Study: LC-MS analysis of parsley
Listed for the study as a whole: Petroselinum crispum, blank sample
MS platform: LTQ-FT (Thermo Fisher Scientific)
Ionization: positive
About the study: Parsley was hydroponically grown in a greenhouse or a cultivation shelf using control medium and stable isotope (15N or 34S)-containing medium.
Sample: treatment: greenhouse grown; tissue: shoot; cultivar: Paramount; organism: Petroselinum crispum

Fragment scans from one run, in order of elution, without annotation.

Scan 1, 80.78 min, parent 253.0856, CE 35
masses = [128.9016, 151.0196, 152.0287, 195.1815, 197.2052, 225.0454, 234.2553, 235.1353, 238.0185, 238.9963]
heights = [9, 100, 4, 5, 9, 23, 5, 24, 12, 4]

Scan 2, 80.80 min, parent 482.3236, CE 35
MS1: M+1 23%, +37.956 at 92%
masses = [184.1002, 464.3451]
heights = [36, 100]

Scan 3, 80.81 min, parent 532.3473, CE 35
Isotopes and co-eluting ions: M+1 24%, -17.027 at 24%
masses = [251.1490, 326.0525, 353.3220, 420.4127, 451.0341, 481.3063, 487.3784, 496.3765, 497.2471, 514.2798]
heights = [21, 18, 18, 36, 24, 14, 25, 15, 52, 100]

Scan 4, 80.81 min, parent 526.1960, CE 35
masses = [263.1529, 280.2753, 386.4159, 435.2405, 461.7424, 491.0978, 507.4277, 508.2525, 509.1352, 510.4979]
heights = [27, 45, 27, 34, 41, 31, 77, 100, 94, 39]

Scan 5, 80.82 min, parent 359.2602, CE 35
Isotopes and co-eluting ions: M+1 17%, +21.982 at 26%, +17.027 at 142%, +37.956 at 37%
masses = [251.2546, 271.1494, 285.2797, 303.2186, 313.0953, 323.0158, 341.3692, 345.1031]
heights = [20, 9, 4, 6, 4, 8, 100, 3]

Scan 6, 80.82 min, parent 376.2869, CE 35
masses = [151.1250, 300.0770, 320.2168, 325.8716, 327.3805, 332.3886, 335.3489, 341.2369, 345.0505, 358.2769]
heights = [31, 15, 21, 18, 27, 36, 16, 87, 25, 100]

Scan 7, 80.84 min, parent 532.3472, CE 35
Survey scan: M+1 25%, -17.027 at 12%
masses = [184.1994, 261.2712, 335.4046, 353.1646, 440.6522, 494.9894, 497.2138, 513.9604, 514.7626, 515.5119]
heights = [16, 15, 30, 49, 15, 12, 100, 33, 28, 13]

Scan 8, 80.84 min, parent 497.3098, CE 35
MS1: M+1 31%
masses = [261.2011, 315.3166, 333.3274, 335.3671, 351.2630, 369.3466, 387.4058, 443.4016, 461.2396, 479.2802]
heights = [23, 10, 9, 100, 16, 17, 10, 30, 18, 39]

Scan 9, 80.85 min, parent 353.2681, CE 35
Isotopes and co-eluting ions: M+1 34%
masses = [134.9796, 149.1159, 163.0321, 173.0026, 203.1421, 261.3094, 279.2056, 295.3128, 317.2116, 335.3363]
heights = [5, 5, 7, 5, 5, 100, 14, 5, 7, 50]

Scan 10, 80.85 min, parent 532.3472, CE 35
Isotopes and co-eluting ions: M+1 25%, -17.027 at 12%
masses = [255.1491, 327.2160, 343.0403, 354.1539, 361.3669, 387.9365, 459.1046, 498.4285, 515.2032, 516.2324]
heights = [19, 30, 34, 20, 18, 21, 22, 21, 100, 23]

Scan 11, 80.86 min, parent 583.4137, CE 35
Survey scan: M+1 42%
masses = [221.2758, 222.1977, 392.3430, 426.6538, 491.3292, 492.3875, 493.3592, 511.2385, 566.4853, 567.4344]
heights = [12, 10, 6, 7, 10, 64, 100, 6, 27, 35]

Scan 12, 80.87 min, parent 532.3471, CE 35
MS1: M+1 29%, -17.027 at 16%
masses = [310.2624, 353.2372, 363.4267, 364.2457, 367.3028, 369.8026, 409.0707, 497.3516, 514.1125, 515.1791]
heights = [7, 85, 9, 10, 7, 15, 9, 100, 38, 32]

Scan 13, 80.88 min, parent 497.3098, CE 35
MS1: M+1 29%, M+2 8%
masses = [243.2074, 261.3127, 333.2884, 335.3364, 351.2896, 369.2432, 387.2843, 443.2426, 461.3167, 479.2647]
heights = [11, 20, 9, 100, 12, 15, 9, 28, 24, 38]

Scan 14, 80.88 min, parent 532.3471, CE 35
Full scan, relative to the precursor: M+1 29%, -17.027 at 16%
masses = [335.3405, 353.1618, 354.1564, 373.4162, 403.2157, 419.3602, 442.1775, 498.3682, 514.9570, 515.5635]
heights = [67, 65, 100, 41, 82, 46, 44, 60, 100, 88]

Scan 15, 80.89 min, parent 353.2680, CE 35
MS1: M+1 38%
masses = [150.9931, 163.1272, 173.0572, 187.1190, 243.2820, 261.2287, 263.3135, 279.2410, 317.3703, 335.3338]
heights = [4, 7, 4, 4, 25, 100, 5, 12, 6, 49]

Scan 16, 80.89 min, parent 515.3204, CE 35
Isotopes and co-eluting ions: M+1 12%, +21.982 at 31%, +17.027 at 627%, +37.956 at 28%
masses = [309.2385, 327.2561, 353.2883, 367.1418, 383.1724, 439.2858, 461.4502, 479.2289, 497.2874, 506.5543]
heights = [40, 30, 26, 24, 31, 37, 39, 44, 100, 26]

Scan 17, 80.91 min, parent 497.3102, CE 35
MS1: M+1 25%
masses = [243.2439, 261.3140, 303.3574, 315.2809, 335.3452, 351.2689, 369.3856, 443.3255, 461.3110, 479.2845]
heights = [16, 24, 9, 9, 100, 16, 19, 30, 23, 46]

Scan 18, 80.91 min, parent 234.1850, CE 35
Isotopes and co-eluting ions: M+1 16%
masses = [104.9519, 121.9939]
heights = [34, 100]

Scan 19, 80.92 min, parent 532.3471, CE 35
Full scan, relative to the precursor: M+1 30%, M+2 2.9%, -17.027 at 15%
masses = [261.3117, 354.2303, 363.0644, 431.4590, 445.3875, 475.3444, 484.3806, 498.4276, 515.1906, 516.1973]
heights = [25, 48, 20, 22, 37, 40, 22, 58, 100, 26]

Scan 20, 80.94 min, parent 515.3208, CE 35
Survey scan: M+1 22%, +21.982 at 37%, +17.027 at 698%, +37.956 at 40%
masses = [253.0823, 353.4208, 367.4165, 381.1086, 384.8177, 423.2055, 427.2646, 479.3235, 497.3027, 505.7621]
heights = [48, 70, 66, 57, 63, 54, 98, 73, 100, 41]

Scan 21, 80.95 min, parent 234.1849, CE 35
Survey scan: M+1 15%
masses = [104.9634, 121.9844]
heights = [36, 100]

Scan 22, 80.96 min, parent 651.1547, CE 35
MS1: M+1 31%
masses = [271.0734, 432.9932, 475.1996, 519.1014, 565.0602]
heights = [100, 3, 4, 57, 5]

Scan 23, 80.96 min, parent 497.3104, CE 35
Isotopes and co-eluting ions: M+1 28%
masses = [262.2867, 334.3480, 335.3074, 336.2941, 352.2951, 370.3542, 388.3457, 444.3589, 462.4109, 480.3697]
heights = [21, 13, 29, 100, 15, 18, 11, 47, 32, 49]

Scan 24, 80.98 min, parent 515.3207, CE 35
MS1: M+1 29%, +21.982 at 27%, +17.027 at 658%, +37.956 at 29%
masses = [309.1296, 316.7935, 323.2228, 351.1440, 377.2283, 383.2966, 479.4097, 496.8149, 497.4970, 498.2495]
heights = [33, 48, 35, 34, 34, 74, 52, 91, 100, 37]

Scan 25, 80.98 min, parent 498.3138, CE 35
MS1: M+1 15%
masses = [244.2649, 261.2521, 334.3915, 335.3578, 336.3042, 352.4165, 370.2726, 444.4330, 462.2944, 480.2989]
heights = [13, 12, 15, 27, 100, 22, 18, 48, 33, 46]

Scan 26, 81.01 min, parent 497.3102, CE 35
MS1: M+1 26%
masses = [328.3867, 334.2573, 335.4087, 336.3079, 352.3207, 370.3710, 406.3227, 444.3715, 462.3602, 480.3450]
heights = [14, 14, 43, 100, 17, 17, 13, 57, 30, 47]

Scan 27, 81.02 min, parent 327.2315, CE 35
masses = [189.0616, 191.1058, 203.0491, 215.1327, 217.0890, 231.1175, 243.1812, 257.1221, 271.1187, 309.3070]
heights = [44, 36, 45, 24, 30, 21, 29, 23, 47, 100]

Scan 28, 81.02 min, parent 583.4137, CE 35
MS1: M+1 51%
masses = [207.1997, 221.2191, 377.3631, 399.3098, 425.4771, 477.3503, 491.3868, 527.3369, 537.2625, 565.3162]
heights = [4, 14, 6, 8, 10, 7, 100, 4, 11, 15]

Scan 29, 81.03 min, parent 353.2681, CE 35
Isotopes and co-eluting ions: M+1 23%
masses = [243.2526, 244.2967, 261.1230, 262.2403, 280.3038, 313.2281, 318.3304, 326.3586, 331.1015, 336.2657]
heights = [4, 26, 21, 100, 13, 24, 9, 5, 11, 83]

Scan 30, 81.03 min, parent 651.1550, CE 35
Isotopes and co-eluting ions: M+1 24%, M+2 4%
masses = [271.0416, 433.1162, 519.1181, 565.1238, 632.3881]
heights = [100, 7, 70, 6, 3]

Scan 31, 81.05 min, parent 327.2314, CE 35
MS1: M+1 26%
masses = [189.1561, 191.1372, 203.0997, 215.0817, 217.1196, 229.1387, 243.0861, 257.1343, 271.1770, 309.1855]
heights = [50, 36, 46, 24, 30, 23, 39, 29, 43, 100]

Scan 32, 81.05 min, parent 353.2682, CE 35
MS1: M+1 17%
masses = [174.0655, 243.2495, 244.2527, 262.1948, 280.2788, 312.7487, 313.3763, 318.2999, 330.9755, 336.2361]
heights = [3, 6, 23, 100, 10, 6, 13, 7, 11, 61]

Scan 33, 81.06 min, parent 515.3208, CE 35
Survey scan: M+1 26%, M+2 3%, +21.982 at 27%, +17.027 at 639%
masses = [192.1366, 277.2820, 358.3624, 425.2833, 481.9582, 497.8677, 498.7015, 499.3448, 502.1596, 507.2215]
heights = [46, 63, 60, 45, 50, 100, 70, 74, 72, 61]

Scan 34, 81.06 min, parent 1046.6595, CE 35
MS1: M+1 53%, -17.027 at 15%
masses = [605.3048, 763.5649, 884.1674, 902.2765, 912.3607, 914.2412, 985.3866, 1002.6409]
heights = [75, 52, 34, 52, 90, 100, 44, 42]

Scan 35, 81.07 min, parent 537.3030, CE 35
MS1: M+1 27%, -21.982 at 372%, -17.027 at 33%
masses = [203.1018, 259.0412, 365.1559, 375.2770, 420.1931, 477.3511, 491.2216, 501.4155, 519.3553, 520.1578]
heights = [100, 72, 30, 71, 24, 19, 35, 49, 30, 30]

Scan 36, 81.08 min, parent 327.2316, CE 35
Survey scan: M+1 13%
masses = [137.0274, 189.0598, 191.0504, 203.1156, 215.1381, 217.0979, 243.1674, 257.1442, 271.1636, 309.1716]
heights = [36, 92, 63, 89, 36, 46, 57, 38, 72, 100]

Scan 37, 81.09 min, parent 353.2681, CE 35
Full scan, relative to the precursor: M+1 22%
masses = [174.0891, 244.2706, 261.2386, 262.1842, 280.2236, 313.2334, 318.3117, 326.3470, 331.0462, 336.2166]
heights = [4, 31, 19, 100, 15, 21, 4, 5, 7, 77]

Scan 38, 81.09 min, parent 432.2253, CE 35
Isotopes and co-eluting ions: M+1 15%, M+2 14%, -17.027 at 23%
masses = [253.2467, 261.1899, 270.2378, 311.1955, 386.3205, 395.2521, 397.3483, 413.7088, 414.6902, 422.9250]
heights = [20, 8, 8, 9, 17, 7, 9, 18, 100, 15]

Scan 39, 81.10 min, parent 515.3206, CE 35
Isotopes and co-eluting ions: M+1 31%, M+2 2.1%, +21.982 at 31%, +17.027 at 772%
masses = [313.1648, 382.3049, 400.1961, 447.7133, 480.3895, 488.9867, 497.0101, 498.3380, 499.5572, 506.8931]
heights = [23, 17, 16, 23, 17, 16, 16, 100, 18, 17]

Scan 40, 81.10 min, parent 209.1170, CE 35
masses = [168.0266, 177.0127, 181.0737, 194.0555]
heights = [42, 8, 12, 100]

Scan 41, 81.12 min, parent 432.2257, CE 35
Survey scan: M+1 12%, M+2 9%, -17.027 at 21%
masses = [277.2603, 311.3021, 312.2698, 372.2416, 383.2133, 387.4637, 389.2275, 414.3951, 415.3766, 416.0992]
heights = [29, 47, 76, 35, 27, 18, 26, 100, 35, 25]

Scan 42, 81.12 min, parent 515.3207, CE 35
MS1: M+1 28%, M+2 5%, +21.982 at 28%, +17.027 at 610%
masses = [277.8401, 350.1201, 354.3962, 388.7280, 449.0413, 462.9690, 480.3456, 481.1215, 495.8438, 498.4695]
heights = [41, 22, 25, 24, 28, 19, 30, 24, 22, 100]

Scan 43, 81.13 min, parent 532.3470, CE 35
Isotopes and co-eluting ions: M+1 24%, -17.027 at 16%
masses = [175.0114, 317.2220, 404.9625, 453.6778, 490.8510, 499.3036, 515.1631, 516.3509, 517.4338, 525.2772]
heights = [17, 21, 34, 56, 30, 48, 18, 100, 72, 21]

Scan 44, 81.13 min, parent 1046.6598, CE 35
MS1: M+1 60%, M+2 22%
masses = [719.4872, 786.9579, 814.4946, 821.2375, 884.7174]
heights = [45, 30, 100, 61, 47]

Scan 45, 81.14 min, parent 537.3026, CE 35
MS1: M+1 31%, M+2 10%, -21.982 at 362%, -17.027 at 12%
masses = [185.0869, 203.1155, 235.1307, 259.0646, 331.3080, 365.3701, 375.3226, 449.1393, 477.2844, 519.4339]
heights = [45, 67, 16, 63, 15, 23, 90, 24, 29, 100]

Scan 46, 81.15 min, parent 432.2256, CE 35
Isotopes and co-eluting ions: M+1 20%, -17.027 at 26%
masses = [249.2148, 295.0629, 304.1868, 324.9331, 368.2864, 385.2631, 386.2405, 387.9998, 413.7095, 415.2445]
heights = [70, 63, 64, 72, 41, 46, 61, 46, 100, 60]

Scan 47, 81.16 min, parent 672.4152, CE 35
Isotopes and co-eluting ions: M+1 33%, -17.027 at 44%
masses = [331.0291, 397.2492, 492.7742, 558.6844, 586.9828, 593.2001, 637.6317, 654.1037, 654.7983, 658.2140]
heights = [100, 16, 32, 12, 16, 12, 15, 26, 52, 12]

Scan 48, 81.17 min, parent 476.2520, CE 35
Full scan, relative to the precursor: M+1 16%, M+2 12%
masses = [194.2478, 272.0924, 277.0968, 318.2414, 351.1576, 369.2096, 376.4125, 448.4450, 458.1494, 459.0717]
heights = [11, 100, 15, 8, 28, 31, 29, 11, 66, 62]

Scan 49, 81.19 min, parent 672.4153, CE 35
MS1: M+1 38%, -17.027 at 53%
masses = [293.2314, 313.3699, 330.8699, 498.8772, 583.5652, 629.1685, 637.4045, 640.3009, 653.3615, 654.1639]
heights = [16, 64, 100, 17, 18, 17, 17, 24, 44, 40]

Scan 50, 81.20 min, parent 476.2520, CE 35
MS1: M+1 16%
masses = [209.9953, 271.0037, 272.0507, 314.2682, 350.9914, 368.8665, 387.3600, 421.2480, 458.5112, 459.4611]
heights = [6, 24, 89, 4, 18, 37, 6, 8, 100, 11]

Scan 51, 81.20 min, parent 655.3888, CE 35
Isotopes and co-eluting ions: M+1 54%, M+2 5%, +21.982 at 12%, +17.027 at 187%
masses = [271.2376, 335.3810, 398.2945, 523.3625, 537.6216, 565.8378, 623.5410, 636.4874, 637.2856, 638.0697]
heights = [20, 20, 33, 36, 19, 26, 32, 90, 100, 32]

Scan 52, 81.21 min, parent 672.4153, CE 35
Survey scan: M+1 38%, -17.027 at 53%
masses = [313.0999, 411.3295, 425.1995, 437.4659, 481.5255, 529.4528, 553.6978, 601.5974, 629.3745, 655.4439]
heights = [100, 54, 46, 46, 49, 91, 54, 50, 50, 94]

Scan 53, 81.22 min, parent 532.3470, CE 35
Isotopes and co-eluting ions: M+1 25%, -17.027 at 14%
masses = [198.2336, 261.2535, 335.3553, 353.1964, 465.9749, 485.4539, 487.2711, 497.3682, 514.4627, 515.2100]
heights = [7, 17, 41, 71, 10, 8, 10, 100, 39, 18]

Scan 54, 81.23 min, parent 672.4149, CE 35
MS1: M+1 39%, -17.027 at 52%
masses = [313.3847, 330.9682, 393.9739, 499.2571, 542.3130, 544.5695, 629.0184, 637.4022, 654.2521, 655.1140]
heights = [100, 91, 14, 15, 16, 12, 13, 18, 43, 10]

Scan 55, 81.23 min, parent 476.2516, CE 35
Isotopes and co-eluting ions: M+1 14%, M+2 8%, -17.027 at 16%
masses = [271.1439, 272.1411, 277.0826, 318.3721, 351.1728, 369.0702, 402.0918, 446.1164, 457.6631, 459.9425]
heights = [41, 81, 26, 8, 62, 100, 8, 9, 19, 21]

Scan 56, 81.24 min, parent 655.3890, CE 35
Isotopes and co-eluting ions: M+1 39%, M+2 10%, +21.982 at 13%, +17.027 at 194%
masses = [266.9789, 471.1870, 491.0646, 523.2011, 551.2133, 581.4967, 593.9402, 597.1608, 636.4426, 637.2793]
heights = [22, 30, 23, 29, 24, 41, 28, 23, 50, 100]

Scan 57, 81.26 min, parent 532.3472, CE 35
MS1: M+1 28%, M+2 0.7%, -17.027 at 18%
masses = [243.2662, 261.2728, 301.8173, 335.3864, 353.1075, 438.8881, 471.2239, 497.2163, 514.4689, 515.3404]
heights = [13, 6, 7, 46, 75, 6, 8, 100, 56, 27]

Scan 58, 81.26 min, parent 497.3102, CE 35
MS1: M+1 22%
masses = [243.2665, 261.2867, 317.2272, 333.3600, 335.2280, 351.3041, 369.3675, 443.3674, 461.3865, 479.3366]
heights = [10, 27, 9, 12, 100, 19, 19, 28, 24, 40]

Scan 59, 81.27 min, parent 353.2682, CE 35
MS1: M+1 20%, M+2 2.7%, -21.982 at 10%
masses = [123.1059, 136.9973, 172.9784, 177.1123, 187.0880, 243.1673, 261.1798, 279.3100, 317.2993, 335.3477]
heights = [4, 4, 4, 4, 4, 29, 100, 11, 7, 46]

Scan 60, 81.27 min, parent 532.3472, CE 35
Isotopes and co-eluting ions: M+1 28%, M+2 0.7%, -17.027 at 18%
masses = [335.3799, 344.2788, 361.3310, 375.3679, 399.0078, 445.4503, 475.4234, 498.3663, 502.4630, 515.2710]
heights = [67, 32, 25, 26, 25, 37, 39, 50, 23, 100]

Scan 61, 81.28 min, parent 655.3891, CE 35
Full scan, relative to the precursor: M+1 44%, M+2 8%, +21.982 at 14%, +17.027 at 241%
masses = [253.2015, 295.1418, 337.2256, 383.2961, 403.3150, 422.4303, 553.0137, 573.2807, 636.9033, 637.5146]
heights = [16, 17, 17, 21, 23, 13, 15, 14, 100, 53]

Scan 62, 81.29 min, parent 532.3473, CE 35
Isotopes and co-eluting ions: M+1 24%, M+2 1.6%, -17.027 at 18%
masses = [335.6512, 353.1779, 402.2751, 431.1846, 446.8632, 482.9268, 486.3986, 488.4754, 497.2672, 502.2418]
heights = [18, 83, 9, 9, 8, 7, 9, 7, 100, 8]

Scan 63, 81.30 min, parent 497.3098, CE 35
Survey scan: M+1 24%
masses = [199.1681, 261.2943, 333.3041, 335.2614, 351.2563, 369.3535, 425.4126, 443.2526, 461.2204, 479.3618]
heights = [9, 24, 12, 100, 21, 20, 9, 27, 27, 40]

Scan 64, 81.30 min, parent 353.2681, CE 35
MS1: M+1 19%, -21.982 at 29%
masses = [134.9906, 163.0823, 173.1614, 177.1098, 243.2218, 261.2507, 263.2008, 279.2686, 317.3537, 335.3238]
heights = [4, 6, 5, 4, 28, 100, 5, 12, 6, 41]

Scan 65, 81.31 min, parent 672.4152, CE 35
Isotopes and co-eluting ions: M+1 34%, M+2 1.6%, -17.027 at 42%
masses = [331.2253, 483.1789, 511.2115, 515.2892, 587.2708, 613.4440, 615.7316, 629.2129, 641.2025, 655.4589]
heights = [56, 55, 77, 58, 82, 71, 67, 67, 59, 100]

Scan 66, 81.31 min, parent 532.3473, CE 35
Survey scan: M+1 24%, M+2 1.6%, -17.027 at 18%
masses = [262.2873, 299.3423, 354.3331, 418.9696, 445.2740, 473.4505, 475.3456, 498.3148, 499.3412, 515.1907]
heights = [17, 20, 28, 36, 30, 20, 24, 39, 16, 100]

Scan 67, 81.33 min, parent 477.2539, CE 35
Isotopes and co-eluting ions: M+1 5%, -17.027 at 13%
masses = [272.2681, 278.0273, 345.2986, 352.1044, 369.0460, 369.9346, 419.4383, 431.0961, 459.2304, 460.0533]
heights = [18, 17, 12, 19, 14, 51, 17, 17, 100, 89]

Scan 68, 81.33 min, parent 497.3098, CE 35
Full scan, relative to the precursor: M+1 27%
masses = [243.1798, 261.2166, 333.3033, 335.3504, 351.2501, 369.3859, 387.3153, 443.3192, 461.2900, 479.3105]
heights = [14, 18, 10, 100, 12, 20, 10, 38, 18, 44]

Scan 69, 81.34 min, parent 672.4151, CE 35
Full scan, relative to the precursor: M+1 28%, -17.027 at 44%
masses = [293.0007, 297.1945, 331.2612, 332.1783, 543.0605, 585.5728, 615.5001, 651.3930, 652.6180, 655.5085]
heights = [49, 56, 79, 87, 94, 46, 92, 52, 69, 100]

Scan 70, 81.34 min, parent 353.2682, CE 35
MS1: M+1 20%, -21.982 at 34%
masses = [123.1140, 149.1677, 151.0490, 173.1459, 177.0845, 243.2462, 261.3122, 279.2272, 317.3246, 335.2469]
heights = [5, 7, 5, 5, 4, 36, 100, 9, 6, 53]

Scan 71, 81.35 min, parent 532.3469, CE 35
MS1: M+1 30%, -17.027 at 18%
masses = [271.1743, 353.3102, 354.2483, 445.3788, 459.2025, 489.6680, 498.3818, 503.5351, 515.2028, 516.3157]
heights = [40, 75, 39, 52, 52, 68, 55, 52, 100, 57]

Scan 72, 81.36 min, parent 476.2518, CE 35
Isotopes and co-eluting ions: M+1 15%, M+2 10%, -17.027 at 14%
masses = [271.0602, 272.1808, 273.1369, 278.1971, 352.0287, 369.1908, 370.1714, 403.1478, 417.2938, 459.4767]
heights = [13, 10, 9, 10, 22, 16, 26, 11, 12, 100]

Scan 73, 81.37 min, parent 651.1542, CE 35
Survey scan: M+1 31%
masses = [271.0161, 433.1514, 475.1871, 519.0317, 565.2411, 632.6191]
heights = [100, 5, 3, 56, 4, 4]

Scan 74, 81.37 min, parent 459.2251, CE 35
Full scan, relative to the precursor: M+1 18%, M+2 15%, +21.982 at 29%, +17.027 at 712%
masses = [255.2447, 271.0750, 339.9195, 351.2242, 371.3501, 385.2526, 401.2021, 412.9373, 415.5038, 441.0431]
heights = [63, 44, 45, 30, 44, 93, 54, 70, 28, 100]

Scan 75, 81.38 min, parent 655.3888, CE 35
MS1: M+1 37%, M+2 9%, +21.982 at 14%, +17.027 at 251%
masses = [304.3305, 335.2249, 429.2814, 515.4802, 521.3597, 589.9517, 595.5682, 610.0501, 637.7888, 638.4112]
heights = [8, 11, 7, 100, 5, 5, 5, 6, 11, 54]

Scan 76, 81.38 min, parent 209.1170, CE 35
masses = [167.9723, 177.0197, 181.0212, 194.0572]
heights = [43, 7, 14, 100]

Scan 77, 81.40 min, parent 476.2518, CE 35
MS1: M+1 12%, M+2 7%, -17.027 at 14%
masses = [271.2268, 273.1919, 295.3642, 351.8932, 368.9908, 370.0269, 373.4203, 419.3918, 459.3034, 459.9279]
heights = [25, 12, 9, 50, 21, 48, 16, 10, 100, 91]

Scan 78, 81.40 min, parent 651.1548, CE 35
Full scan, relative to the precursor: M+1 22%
masses = [271.0167, 432.9938, 475.0413, 519.1134, 564.9835]
heights = [100, 5, 3, 67, 3]

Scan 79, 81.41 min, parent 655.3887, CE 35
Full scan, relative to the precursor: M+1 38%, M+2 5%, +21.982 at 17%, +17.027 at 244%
masses = [304.3219, 335.3347, 363.4065, 497.5095, 515.3260, 529.5917, 589.7112, 613.4362, 624.4857, 638.3915]
heights = [12, 11, 5, 4, 100, 4, 6, 11, 5, 43]

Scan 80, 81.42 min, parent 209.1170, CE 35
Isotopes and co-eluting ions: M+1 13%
masses = [168.0164, 176.9889, 181.0073, 194.0307]
heights = [41, 8, 12, 100]

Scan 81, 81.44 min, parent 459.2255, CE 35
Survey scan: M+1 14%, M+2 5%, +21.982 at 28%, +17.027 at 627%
masses = [205.0535, 255.2089, 269.1014, 273.2285, 327.3018, 385.2868, 403.0243, 413.1195, 441.0641, 442.0945]
heights = [20, 27, 22, 19, 65, 88, 41, 27, 100, 26]

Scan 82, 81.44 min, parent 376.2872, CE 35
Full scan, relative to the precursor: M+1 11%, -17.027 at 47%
masses = [123.1549, 286.7902, 288.3292, 298.8549, 319.3312, 331.4062, 332.2300, 340.8916, 358.2177, 359.2993]
heights = [22, 27, 23, 22, 81, 25, 36, 62, 100, 54]

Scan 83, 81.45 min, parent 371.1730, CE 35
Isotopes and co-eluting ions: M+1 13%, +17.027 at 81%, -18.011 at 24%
masses = [283.1497, 294.2947, 327.3917, 330.1611, 335.3839, 336.0835, 339.0636, 353.3656, 355.1284, 361.9360]
heights = [9, 8, 9, 10, 11, 13, 8, 100, 26, 19]

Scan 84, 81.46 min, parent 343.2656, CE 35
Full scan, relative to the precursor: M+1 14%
masses = [307.3514, 325.2632]
heights = [6, 100]

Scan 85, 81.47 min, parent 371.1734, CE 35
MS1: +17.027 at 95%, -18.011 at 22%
masses = [133.1050, 191.0535, 255.1174, 279.7919, 288.0574, 325.3970, 327.0474, 335.9492, 353.2583, 355.1565]
heights = [6, 7, 10, 9, 9, 39, 14, 13, 100, 23]

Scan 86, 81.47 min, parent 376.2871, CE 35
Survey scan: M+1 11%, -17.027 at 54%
masses = [255.1728, 261.9514, 306.3352, 316.1378, 319.1748, 326.9816, 332.2794, 341.0026, 358.0641, 358.9170]
heights = [24, 16, 29, 18, 54, 15, 16, 45, 100, 45]

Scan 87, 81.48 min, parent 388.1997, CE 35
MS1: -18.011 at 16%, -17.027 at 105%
masses = [136.0202, 221.2644, 242.0643, 254.9291, 330.2458, 338.9059, 357.2083, 369.6895, 370.3710, 371.2295]
heights = [45, 14, 13, 13, 12, 19, 22, 73, 100, 78]

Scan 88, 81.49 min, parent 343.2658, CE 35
masses = [307.2224, 325.1991]
heights = [8, 100]

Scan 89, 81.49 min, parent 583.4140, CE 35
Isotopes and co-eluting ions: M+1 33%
masses = [221.2371, 331.2657, 357.3209, 359.2376, 399.2037, 425.2573, 491.4437, 527.2259, 547.4241, 565.5008]
heights = [15, 5, 4, 5, 5, 11, 100, 6, 5, 25]

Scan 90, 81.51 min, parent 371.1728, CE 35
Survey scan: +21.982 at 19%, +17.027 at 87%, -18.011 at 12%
masses = [211.2031, 324.2789, 325.3112, 334.9990, 336.1179, 339.1505, 352.3054, 353.4153, 355.0051, 362.1843]
heights = [8, 9, 31, 11, 17, 23, 41, 100, 13, 20]

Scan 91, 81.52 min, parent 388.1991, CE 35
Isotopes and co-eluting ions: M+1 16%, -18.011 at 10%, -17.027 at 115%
masses = [134.9877, 160.8173, 166.0217, 221.8457, 223.1305, 324.9547, 342.2266, 369.3069, 370.3809, 371.2351]
heights = [27, 25, 20, 23, 22, 38, 42, 19, 100, 46]

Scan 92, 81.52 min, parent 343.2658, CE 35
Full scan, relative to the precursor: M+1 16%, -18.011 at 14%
masses = [307.2548, 325.1620]
heights = [6, 100]

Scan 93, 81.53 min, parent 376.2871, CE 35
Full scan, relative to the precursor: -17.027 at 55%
masses = [204.1057, 209.0819, 231.8235, 294.9442, 315.1667, 327.0038, 340.7448, 358.2951, 359.1319, 361.2452]
heights = [23, 19, 20, 17, 18, 66, 28, 93, 100, 30]

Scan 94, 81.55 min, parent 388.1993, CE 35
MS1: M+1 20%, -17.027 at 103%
masses = [207.0626, 209.1011, 225.9991, 230.2017, 283.1301, 325.2771, 353.0557, 360.9707, 370.3494, 371.1892]
heights = [55, 41, 49, 31, 53, 50, 71, 42, 100, 75]

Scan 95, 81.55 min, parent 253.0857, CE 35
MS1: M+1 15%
masses = [129.0266, 150.9662, 177.1164, 195.2179, 197.0515, 211.1052, 217.1972, 225.2197, 235.1618, 238.0308]
heights = [12, 100, 5, 5, 13, 9, 8, 15, 35, 23]

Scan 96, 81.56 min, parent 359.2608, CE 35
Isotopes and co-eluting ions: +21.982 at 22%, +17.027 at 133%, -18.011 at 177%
masses = [251.1518, 265.3303, 314.3280, 323.2780, 340.3905, 341.2265, 342.2618, 344.1892]
heights = [4, 5, 4, 8, 27, 100, 3, 6]

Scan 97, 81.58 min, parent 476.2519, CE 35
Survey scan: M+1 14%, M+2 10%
masses = [271.0959, 272.1981, 276.9573, 351.0340, 369.1010, 433.2602, 440.6527, 458.1082, 458.8311]
heights = [24, 33, 24, 35, 52, 4, 9, 23, 100]

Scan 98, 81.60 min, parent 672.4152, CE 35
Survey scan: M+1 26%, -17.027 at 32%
masses = [331.0679, 408.4458, 428.2869, 487.7560, 492.7399, 528.3947, 587.2839, 637.3686, 654.7313, 655.6938]
heights = [100, 29, 32, 22, 32, 37, 54, 24, 48, 37]

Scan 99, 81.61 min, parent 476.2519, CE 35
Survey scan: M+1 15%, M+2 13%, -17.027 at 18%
masses = [271.1858, 272.1219, 277.1302, 350.8663, 369.0870, 402.4073, 423.2262, 457.6554, 458.5562, 459.3414]
heights = [62, 74, 14, 26, 71, 7, 9, 7, 100, 6]

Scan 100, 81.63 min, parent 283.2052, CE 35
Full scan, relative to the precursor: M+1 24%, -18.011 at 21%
masses = [94.9424, 149.1029, 159.1445, 173.0060, 191.2025, 225.1805, 237.0293, 241.2535, 247.2893, 265.1857]
heights = [9, 14, 10, 20, 11, 19, 17, 9, 17, 100]

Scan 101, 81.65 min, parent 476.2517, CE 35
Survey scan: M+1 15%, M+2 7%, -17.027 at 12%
masses = [164.9541, 271.1801, 272.1673, 277.0871, 351.0457, 368.9563, 387.9309, 433.1685, 440.5305, 458.7802]
heights = [6, 37, 86, 13, 44, 69, 8, 18, 7, 100]

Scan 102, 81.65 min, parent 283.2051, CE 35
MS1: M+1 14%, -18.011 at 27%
masses = [135.0982, 149.1491, 173.1244, 191.0484, 209.1386, 223.2058, 225.2025, 237.1456, 255.2656, 265.2430]
heights = [11, 14, 13, 13, 13, 8, 10, 8, 13, 100]

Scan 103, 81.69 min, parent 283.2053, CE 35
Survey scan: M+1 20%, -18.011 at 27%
masses = [119.0149, 135.0843, 149.0966, 173.1489, 191.0819, 209.2112, 223.1591, 225.2671, 237.0239, 265.2412]
heights = [9, 15, 17, 11, 11, 10, 10, 9, 11, 100]

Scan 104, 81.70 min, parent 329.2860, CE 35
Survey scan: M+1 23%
masses = [174.9468, 250.9102, 253.0240, 255.2370, 269.1411, 270.1504, 270.9386, 283.1520, 297.1962, 311.1964]
heights = [6, 28, 40, 7, 11, 11, 6, 5, 7, 100]

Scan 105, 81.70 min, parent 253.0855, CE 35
masses = [128.9537, 150.9933, 153.9533, 167.0959, 207.1187, 211.1811, 217.2082, 225.1284, 234.9081, 238.1141]
heights = [9, 100, 4, 8, 5, 8, 6, 18, 25, 20]

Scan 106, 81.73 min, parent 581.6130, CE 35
masses = [287.0549, 308.8160, 417.2905, 465.2350, 495.4285, 521.6080, 522.4634, 523.3657, 563.3779, 564.3408]
heights = [15, 12, 22, 12, 20, 33, 12, 17, 100, 16]

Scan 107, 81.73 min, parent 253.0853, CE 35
masses = [128.9759, 151.0106, 178.9296, 185.2139, 195.1481, 197.0399, 209.1441, 225.0317, 235.1803, 238.0723]
heights = [10, 100, 7, 8, 8, 11, 8, 20, 17, 17]

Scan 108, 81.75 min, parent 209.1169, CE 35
masses = [168.0348, 177.0139, 180.9893, 194.0416]
heights = [41, 8, 13, 100]

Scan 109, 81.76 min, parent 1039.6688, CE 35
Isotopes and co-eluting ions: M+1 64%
masses = [502.3167, 520.4125, 534.4763, 623.2896]
heights = [40, 100, 10, 8]

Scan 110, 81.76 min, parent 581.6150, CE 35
masses = [355.1660, 383.3354, 389.2675, 391.0618, 449.3376, 521.5731, 545.3824, 551.6640, 563.2418, 564.3989]
heights = [14, 23, 16, 18, 23, 24, 31, 14, 100, 25]

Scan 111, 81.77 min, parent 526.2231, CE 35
masses = [214.1135, 283.3263, 296.7739, 325.0427, 350.1039, 451.2704, 463.2108, 468.4255, 507.9695, 509.0317]
heights = [35, 30, 36, 26, 40, 29, 36, 28, 75, 100]

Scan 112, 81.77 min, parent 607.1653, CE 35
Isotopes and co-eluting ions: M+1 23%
masses = [271.0452, 475.1696, 588.9625]
heights = [100, 69, 4]

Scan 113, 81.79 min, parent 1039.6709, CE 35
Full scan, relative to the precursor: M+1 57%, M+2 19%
masses = [502.3828, 520.4449, 534.4676, 623.2445]
heights = [33, 100, 6, 7]

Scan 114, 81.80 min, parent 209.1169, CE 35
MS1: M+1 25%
masses = [167.9970, 177.0540, 181.0875, 194.0366]
heights = [46, 8, 16, 100]

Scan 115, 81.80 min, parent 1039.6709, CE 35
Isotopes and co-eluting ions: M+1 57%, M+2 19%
masses = [502.4123, 503.3544, 520.3693, 521.4100, 534.3305, 535.3574, 623.3214, 624.3361, 981.5096, 1021.8213]
heights = [25, 27, 100, 65, 5, 5, 7, 8, 4, 4]

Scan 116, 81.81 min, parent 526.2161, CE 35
masses = [206.0830, 330.7335, 393.3618, 459.0449, 477.2769, 482.5399, 507.4477, 508.3619, 509.5192, 516.6849]
heights = [23, 34, 35, 37, 28, 35, 38, 100, 32, 33]

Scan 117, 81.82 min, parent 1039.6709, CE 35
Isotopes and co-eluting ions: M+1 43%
masses = [502.3233, 520.3013, 534.2950, 623.3179]
heights = [34, 100, 8, 9]

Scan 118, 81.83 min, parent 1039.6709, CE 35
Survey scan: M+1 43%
masses = [502.4053, 503.3598, 520.3565, 521.4103, 534.3363, 535.4784, 623.1914, 624.2617]
heights = [38, 32, 100, 73, 6, 10, 13, 8]
